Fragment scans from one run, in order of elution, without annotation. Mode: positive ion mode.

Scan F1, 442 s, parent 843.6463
117.0432 9
192.1174 7
194.0608 9
263.1504 10
274.1656 8
276.1815 19
316.2153 10
360.2437 24
361.2467 8
388.2395 64
389.2443 12
390.2539 56
391.2574 11
403.2860 62
404.2906 19
472.3603 11
485.3314 22
486.3339 12
487.3111 24
501.3266 69
502.3303 23
515.3432 100
516.3484 60
517.3499 17
593.2739 13
825.6366 9
841.5948 8
843.6467 91

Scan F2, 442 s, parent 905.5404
210.1313 33
211.1350 6
224.1485 7
312.1702 7
503.2415 5
535.2302 10
538.2557 7
565.2450 8
567.2139 50
568.2200 20
569.2114 15
570.2171 5
575.2610 6
579.2220 22
580.2256 10
607.2557 7
625.2635 27
626.2278 33
627.2366 100
628.2381 38
629.2505 56
630.2505 14
885.5552 6
886.5634 5
902.5538 8
902.6509 12
903.5704 36
905.5383 83

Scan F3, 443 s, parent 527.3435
151.0089 1
164.0845 1
207.1326 1
233.0971 2
248.1126 1
253.1411 2
267.0820 1
276.1083 1
415.2133 4
416.2169 1
455.2495 2
456.2549 5
457.2567 1
488.2472 3
489.2552 1
525.4484 3
527.3431 100

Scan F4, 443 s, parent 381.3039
81.0363 4
95.0539 5
96.0535 4
97.0714 5
100.0841 29
107.0577 6
109.0743 4
111.0525 4
121.0745 8
145.0794 4
146.0942 25
147.0940 5
163.0869 4
177.1396 4
187.1292 8
189.1448 4
205.1414 9
208.1873 6
236.1864 46
237.0951 6
237.1878 7
254.1967 100
255.1991 16
322.2642 5
352.3091 5
353.3039 4
363.2915 7
381.3049 15

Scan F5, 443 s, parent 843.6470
117.0432 9
192.1166 8
194.0600 8
263.1456 8
274.1657 8
276.1829 11
317.2580 7
360.2439 25
361.2509 9
388.2388 49
389.2421 12
390.2544 47
391.2590 13
403.2875 87
404.2886 22
485.3353 22
487.3124 22
501.3279 65
502.3319 22
515.3430 100
516.3480 57
517.3479 12
592.2703 7
593.2760 19
594.2744 8
825.6409 8
841.5979 18
843.6454 74

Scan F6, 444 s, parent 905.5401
210.1315 33
211.1343 6
224.1485 9
312.1691 6
535.2324 7
537.2455 5
538.2523 6
565.2445 8
567.2135 51
568.2175 19
569.2136 16
570.2166 5
575.2665 5
579.2206 16
580.2279 6
593.2642 5
607.2543 5
625.2662 23
626.2333 33
627.2374 100
628.2393 42
629.2473 50
630.2498 14
885.5565 7
902.5605 8
902.6484 12
903.5657 33
905.5399 78

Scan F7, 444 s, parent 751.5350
100.0803 1
123.0895 1
135.0917 1
146.0938 2
173.1116 1
177.0703 1
185.0244 1
243.0683 1
311.2471 2
313.2630 1
363.2883 1
373.3028 1
381.3022 4
382.3051 1
403.2870 1
452.1786 1
473.3051 1
495.2898 15
496.2926 4
497.3075 10
498.3027 2
748.5413 1
748.6537 2
749.4182 1
749.5005 2
749.5416 3
749.6365 1
751.5359 100

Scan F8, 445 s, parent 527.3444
119.0590 1
151.0094 2
164.0862 1
207.1304 1
233.0955 4
235.0957 1
248.1163 2
251.1260 1
253.1407 5
267.0831 1
276.1127 1
415.2135 3
416.2213 2
455.2463 2
456.2558 4
457.2578 2
488.2431 2
489.2493 1
524.4081 1
524.4355 1
525.4460 6
527.3430 100

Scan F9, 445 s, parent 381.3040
95.0550 4
96.0534 5
100.0828 39
101.0865 4
105.0392 4
109.0721 6
110.0704 9
123.0546 3
135.0922 4
146.0949 15
147.0978 6
161.1109 3
177.1443 6
184.1118 8
187.1339 5
205.1424 7
208.1889 13
209.0578 3
218.1754 6
236.1847 48
237.1911 7
254.1971 100
255.2034 18
322.2632 6
335.2939 6
363.2930 4
379.2117 4
381.3076 12

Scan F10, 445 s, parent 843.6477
192.1172 16
194.0601 15
263.1455 19
274.1652 14
276.1788 17
316.2157 13
360.2437 25
388.2377 53
389.2422 17
390.2545 75
391.2581 16
403.2871 87
404.2898 17
472.3585 13
485.3322 36
487.3093 25
501.3274 76
502.3292 28
515.3440 100
516.3508 53
517.3510 17
531.3381 18
533.2540 14
592.2679 21
593.2723 36
594.2773 13
841.5937 32
843.6467 93

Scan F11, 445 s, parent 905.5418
210.1321 34
312.1703 7
520.2458 7
521.2479 8
538.2538 8
567.2155 57
568.2195 20
569.2157 18
570.2184 6
575.2637 6
579.2236 20
580.2273 7
592.2663 9
593.2750 18
594.2808 12
625.2634 29
626.2305 35
627.2372 100
628.2385 51
629.2489 48
630.2574 13
870.5311 7
885.5547 8
901.5488 7
902.5557 21
902.6440 13
903.5635 35
905.5399 85

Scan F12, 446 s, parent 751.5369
100.0813 1
127.0138 1
135.0903 1
146.0952 1
203.0371 1
211.1320 1
237.2049 1
243.0699 1
311.2444 2
313.2629 1
350.2568 1
367.2871 1
381.3025 5
382.3086 1
473.3091 1
495.2904 16
496.2911 6
497.3046 10
498.3056 3
589.4717 1
626.4761 1
748.5273 1
748.5596 1
748.6225 1
749.5309 3
749.5845 2
749.6299 2
751.5349 100

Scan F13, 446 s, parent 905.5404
210.1313 34
312.1690 8
520.2434 14
521.2463 11
533.2533 10
538.2562 9
565.2419 9
567.2155 50
568.2188 22
569.2139 19
579.2236 19
592.2664 11
593.2737 24
594.2794 16
625.2650 28
626.2313 33
627.2371 100
628.2375 44
629.2413 44
630.2450 13
869.5266 9
870.5250 11
885.5502 8
901.5494 12
902.5559 33
902.6430 10
903.5636 37
905.5404 79

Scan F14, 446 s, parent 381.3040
87.0125 5
93.0389 6
94.0360 6
96.0525 10
100.0823 48
110.0675 18
130.0633 7
133.0748 7
146.0937 39
149.1090 5
161.1130 7
187.1263 8
195.0794 8
205.1414 17
208.1872 15
236.1846 56
237.1891 14
254.1991 100
255.2010 11
335.2966 5
350.2587 8
352.3195 5
379.1912 7
381.3054 23

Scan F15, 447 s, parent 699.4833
111.0877 1
117.0409 2
121.0751 1
129.0453 1
161.1099 1
164.0890 2
210.1319 1
223.0451 1
237.0656 2
262.1323 2
290.1278 2
311.2845 59
312.2870 18
313.2888 2
422.2445 3
527.4021 3
528.4156 2
613.4426 22
614.4478 11
615.4567 3
696.5418 2
696.6508 10
697.4241 1
697.5342 3
697.5685 3
697.6261 7
697.6553 9
699.4818 100

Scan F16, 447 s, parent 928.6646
117.0409 1
210.1326 6
225.0569 1
262.1302 6
352.1609 2
362.1875 4
390.2452 1
479.2676 3
480.2734 1
489.2952 3
544.3699 1
573.1978 2
575.2017 1
602.3802 5
603.3761 2
616.3926 6
617.3986 3
620.3917 3
621.2288 2
623.2526 2
629.2172 2
635.3786 2
650.3906 2
651.2786 1
688.4146 2
926.5692 1
926.7089 4
928.6636 100

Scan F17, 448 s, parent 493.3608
95.0574 2
100.0824 20
101.0842 2
109.0732 2
110.0680 2
113.0324 31
146.0941 17
147.0984 2
205.1416 2
208.1896 4
236.1850 32
237.1896 6
254.1972 85
255.2005 19
322.2616 5
335.2971 7
336.3002 2
350.2602 14
351.2628 3
353.3091 3
363.2917 9
364.2926 3
366.2569 3
381.3039 100
382.3072 22
383.3099 3
493.3635 3

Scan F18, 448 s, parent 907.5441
210.1310 21
211.1358 3
224.1471 4
312.1702 5
538.2562 4
539.2546 3
565.2479 4
566.2440 4
567.2144 45
568.2198 19
569.2141 16
570.2146 6
579.2233 10
580.2244 4
591.2587 3
594.2720 3
625.2647 13
626.2297 30
627.2368 100
628.2382 43
629.2375 39
630.2405 11
631.2507 5
903.5653 9
904.5679 16
904.6491 4
905.5414 75
907.5391 35

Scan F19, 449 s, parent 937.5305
210.1307 13
472.2197 11
520.2363 8
532.2452 28
533.2483 11
554.2081 11
560.2819 13
581.2358 8
604.2670 61
605.2692 38
606.2834 14
609.2263 48
610.2258 12
611.2217 17
625.2175 10
625.2664 15
627.2332 11
640.2454 9
669.2471 8
695.2689 26
696.2684 13
697.2640 13
707.3102 12
920.5213 20
921.5197 15
922.5179 12
935.5628 19
937.5313 100

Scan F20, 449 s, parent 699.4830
105.0411 2
210.1312 3
311.2838 100
312.2889 21
313.2938 4
362.3348 2
400.2946 2
527.4006 7
613.4449 29
614.4529 12
638.5077 2
639.5089 3
696.5453 4
696.6526 21
697.4736 3
697.5079 4
697.5758 9
697.6484 15
699.4827 95

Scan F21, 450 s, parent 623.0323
289.9327 6
329.9477 4
331.9439 10
351.9517 9
353.9438 4
373.9544 4
393.9640 18
395.9570 4
413.9701 10
415.9677 12
455.9830 17
457.9771 5
475.9893 16
477.9860 32
478.9823 5
540.0037 82
541.0035 9
558.0157 26
559.0198 4
623.0327 100

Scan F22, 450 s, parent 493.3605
95.0572 5
96.0520 4
100.0828 34
113.0325 31
146.0940 29
147.0958 3
205.1384 5
236.1848 42
237.1870 5
254.1967 88
255.2010 22
316.2179 3
322.2672 10
323.2734 4
335.3037 4
350.2587 5
351.2650 4
353.3035 4
363.2899 15
364.3025 4
370.8913 3
381.3044 100
382.3067 26
383.3110 4
398.2759 4
490.4857 3
491.3227 4
493.3601 5

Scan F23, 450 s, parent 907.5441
196.1145 4
210.1310 17
521.2465 4
537.2475 3
538.2524 3
565.2437 4
567.2150 51
568.2180 21
569.2129 17
570.2141 6
579.2230 8
580.2248 4
593.2698 4
594.2755 5
595.2816 5
608.2625 4
625.2659 11
626.2305 30
627.2356 100
628.2363 41
629.2363 39
630.2390 13
631.2515 5
871.5340 4
903.5610 11
904.5658 17
905.5386 75
907.5399 33

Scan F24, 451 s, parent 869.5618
531.2349 1
591.2603 49
592.2632 20
593.2711 5
594.2728 1
869.5613 100

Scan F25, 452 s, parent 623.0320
287.9344 4
289.9318 7
291.9277 4
331.9452 11
351.9506 6
352.9337 4
373.9595 4
393.9637 20
413.9725 13
415.9657 11
455.9814 16
457.9763 5
475.9904 19
477.9853 29
540.0045 90
541.0098 10
558.0162 31
623.0323 100

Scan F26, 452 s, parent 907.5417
196.1152 5
210.1308 16
538.2537 4
565.2448 6
566.2438 4
567.2147 47
568.2205 18
569.2148 18
570.2154 7
579.2252 7
593.2664 4
594.2767 7
595.2805 6
624.2592 3
625.2663 15
626.2295 35
627.2366 100
628.2369 41
629.2370 33
630.2402 13
631.2407 3
871.5344 5
886.5608 4
903.5627 14
904.5690 17
904.6594 4
905.5427 63
907.5385 32

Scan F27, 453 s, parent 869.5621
591.2610 55
592.2633 24
593.2690 7
594.2736 2
869.5627 100

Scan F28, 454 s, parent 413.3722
91.0231 5
95.0549 13
97.0347 65
98.0392 5
107.0595 7
109.0360 100
110.0399 13
121.0741 6
123.0539 18
123.0904 8
131.0623 5
137.1073 5
145.0769 8
147.0940 12
149.1105 6
159.0943 10
161.1111 5
163.0897 6
173.1125 10
187.1269 8
191.1585 5
203.1250 5
215.1637 7
227.1654 5
241.1815 8
255.1919 6
395.3597 11
413.3714 51

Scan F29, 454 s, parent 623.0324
125.9654 4
287.9365 4
289.9305 5
291.9270 4
331.9421 9
351.9537 5
391.9677 5
393.9647 13
413.9710 13
415.9667 12
455.9827 14
475.9915 16
477.9854 37
540.0044 90
541.0063 10
558.0146 26
621.4955 4
623.0316 100

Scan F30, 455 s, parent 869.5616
591.2599 55
592.2636 22
593.2681 7
869.5616 100

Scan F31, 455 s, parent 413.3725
81.0376 7
93.0389 4
95.0543 6
97.0350 50
107.0569 5
109.0368 100
109.0721 4
110.0423 5
123.0536 18
123.0917 6
124.0563 3
135.0908 5
137.0699 4
145.0778 4
149.0716 4
149.1088 10
151.1254 3
159.0938 9
161.1098 4
173.1108 4
177.1060 4
187.1266 5
199.1298 9
201.1486 5
213.1470 4
395.3640 8
411.1948 3
413.3718 45

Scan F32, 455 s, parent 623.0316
289.9334 6
331.9448 8
333.9383 4
351.9525 9
372.2569 4
393.9627 17
413.9711 12
415.9659 11
455.9842 12
457.9782 4
475.9901 15
477.9848 26
540.0042 84
541.0057 10
558.0148 31
623.0317 100

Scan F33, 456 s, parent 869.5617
210.1318 1
591.2598 53
592.2632 22
593.2689 7
594.2750 1
869.5614 100

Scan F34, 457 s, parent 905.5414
210.1317 11
515.2415 7
520.2430 7
537.2506 7
538.2527 11
565.2429 16
566.2475 6
567.2137 44
568.2194 16
569.2116 14
575.2632 15
576.2662 7
592.2640 8
593.2739 20
594.2766 13
607.2537 10
624.2595 11
625.2654 53
626.2298 29
627.2369 100
628.2369 39
629.2352 35
630.2402 10
885.5560 15
886.5571 8
902.5582 9
903.5668 54
905.5406 60

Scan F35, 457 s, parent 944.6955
210.1307 6
220.1501 6
262.1255 5
277.1782 6
308.1328 4
333.2428 10
334.1787 5
366.1718 6
392.2582 5
431.2825 10
445.2959 5
459.3161 6
479.2686 5
544.3687 4
545.3558 8
558.3854 14
616.3932 54
617.3970 20
618.3975 7
632.3876 9
634.4039 26
635.4048 9
646.4015 4
649.3935 16
650.3921 6
702.4315 25
703.4362 11
944.6959 100

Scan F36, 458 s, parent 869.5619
531.2403 1
591.2602 57
592.2640 22
593.2693 7
594.2753 1
869.5611 100

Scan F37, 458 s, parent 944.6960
206.1331 4
210.1314 4
220.1507 7
262.1277 5
277.1751 5
333.2419 12
334.1745 7
392.2594 4
431.2820 9
445.3004 9
459.3148 5
479.2698 6
544.3718 5
545.3563 8
558.3868 12
559.3895 4
616.3931 52
617.3972 25
618.4017 6
632.3864 9
634.4038 22
635.4083 8
646.4078 5
649.3904 14
650.3983 5
702.4314 24
703.4357 12
944.6954 100

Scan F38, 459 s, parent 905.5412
210.1309 12
520.2406 10
538.2529 13
565.2426 19
566.2466 9
567.2153 58
568.2164 19
569.2122 15
575.2622 23
576.2682 9
592.2658 11
593.2744 27
594.2771 18
607.2524 7
608.2596 8
624.2629 13
625.2662 54
626.2317 29
626.2632 25
627.2369 100
628.2366 43
629.2359 40
630.2391 10
885.5590 14
886.5618 11
902.5611 12
903.5663 67
905.5407 81

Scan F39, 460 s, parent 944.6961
206.1348 5
220.1501 8
262.1285 4
277.1756 5
333.2411 15
334.1774 4
366.1732 5
389.2328 4
431.2819 6
445.2978 12
459.3152 4
544.3709 5
545.3561 9
558.3863 15
559.3890 6
616.3945 42
617.3967 22
618.4075 5
632.3886 10
634.4031 17
635.4076 6
649.3922 15
650.3955 6
664.4153 5
702.4321 18
703.4324 8
926.6868 6
944.6947 100

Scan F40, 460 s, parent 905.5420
210.1315 7
520.2408 8
537.2443 7
538.2539 10
565.2394 12
567.2136 44
568.2209 17
569.2143 16
575.2676 14
576.2692 9
591.2565 8
592.2683 10
593.2729 32
594.2779 21
607.2548 7
608.2630 8
624.2582 7
625.2650 46
626.2322 30
627.2366 100
628.2377 45
629.2369 29
630.2368 10
885.5527 14
886.5582 9
902.5583 13
903.5649 56
905.5410 76

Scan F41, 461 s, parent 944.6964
206.1338 5
210.1321 6
220.1507 8
262.1277 6
277.1749 6
333.2419 19
334.1791 7
366.1706 6
431.2841 11
445.2994 13
544.3691 8
545.3576 8
558.3871 19
573.4112 6
616.3934 49
617.3975 24
618.4030 7
632.3892 11
634.4058 16
635.4052 6
646.4066 6
649.3909 17
650.3948 7
664.4134 5
702.4306 18
703.4340 9
926.6843 6
944.6964 100

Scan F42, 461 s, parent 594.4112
100.0829 3
166.0640 2
210.1317 100
211.1351 14
224.1481 37
225.1525 7
591.4346 3

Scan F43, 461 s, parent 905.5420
210.1318 8
520.2400 10
521.2490 7
537.2495 7
538.2567 11
565.2411 16
567.2142 50
568.2175 17
569.2140 16
575.2650 13
591.2617 10
592.2613 9
593.2733 30
594.2774 19
607.2536 8
608.2596 11
624.2591 11
625.2652 44
626.2311 34
627.2371 100
628.2395 45
629.2364 40
885.5583 11
886.5618 7
901.5538 7
902.5499 10
903.5657 54
905.5420 75

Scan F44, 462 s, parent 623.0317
245.9202 4
269.9249 5
287.9361 7
289.9320 7
311.9365 4
331.9462 13
353.9470 6
393.9633 18
395.9594 5
413.9701 12
415.9675 13
455.9832 20
457.9807 7
475.9889 20
477.9864 36
540.0051 89
541.0084 11
558.0140 30
621.5262 4
623.0310 100

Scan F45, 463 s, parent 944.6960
206.1338 6
220.1506 11
262.1271 7
277.1763 8
333.2415 20
334.1769 6
366.1720 6
431.2828 9
445.2990 15
479.2710 6
544.3692 7
545.3586 10
558.3868 21
559.3901 8
616.3934 56
617.3989 27
618.4031 7
632.3885 13
634.4039 19
635.4083 6
646.4055 7
649.3918 20
650.3957 6
664.4123 7
702.4304 24
703.4351 10
926.6854 7
944.6956 100

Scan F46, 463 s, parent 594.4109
100.0828 3
166.0642 2
210.1315 100
211.1345 15
224.1485 35
225.1509 5
240.1440 3
591.4404 3

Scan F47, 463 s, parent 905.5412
210.1314 11
520.2462 9
521.2449 7
522.2235 11
533.2495 7
538.2493 7
565.2422 14
567.2148 53
568.2165 21
569.2134 17
575.2656 7
591.2574 7
592.2661 14
593.2723 30
594.2795 28
595.2797 8
608.2613 16
624.2567 9
625.2659 34
626.2299 31
627.2382 100
628.2371 49
629.2389 35
630.2402 13
885.5552 9
902.5549 17
903.5681 54
905.5411 97

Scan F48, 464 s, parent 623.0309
125.9658 4
269.9244 4
274.9205 4
289.9319 6
329.9504 4
331.9442 10
333.9370 4
351.9542 7
352.9326 4
393.9619 20
413.9717 14
415.9670 15
455.9821 15
457.9767 7
475.9890 20
477.9879 33
540.0049 96
541.0092 11
558.0161 29
602.0269 4
621.5146 5
623.0322 100

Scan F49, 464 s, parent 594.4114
100.0822 2
166.0650 3
210.1315 100
211.1349 14
224.1485 35
225.1511 4
240.1463 3
355.2159 2
591.4352 3

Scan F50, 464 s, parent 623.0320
269.9253 4
289.9344 8
291.9273 5
311.9384 4
329.9455 4
331.9442 11
351.9497 5
393.9614 15
395.9583 5
413.9726 10
415.9663 9
455.9835 13
475.9875 16
477.9860 30
540.0043 80
541.0065 8
558.0163 28
620.4943 5
621.4350 4
621.5022 6
623.0314 100

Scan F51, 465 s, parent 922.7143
156.1159 2
210.1314 100
211.1343 17
212.1380 2
224.1478 18
225.1522 3
312.1699 2
385.2612 2
593.2745 4
594.2775 2
594.4094 3
609.2690 4
622.4683 2
640.2877 2
641.2911 2
888.5737 2
919.5713 4
920.5659 5

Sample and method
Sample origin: Moorena bouillonii
Mass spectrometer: impact HD
Sample: latitude and longitude as deposited: 13.65 N, 144.85 E; setting: Guam; extract: dichloromethane-methanol (2:1); material: cyanobacterial biomass; shrimp association: shrimp
Dataset: Moorena bouillonii extracts
MassIVE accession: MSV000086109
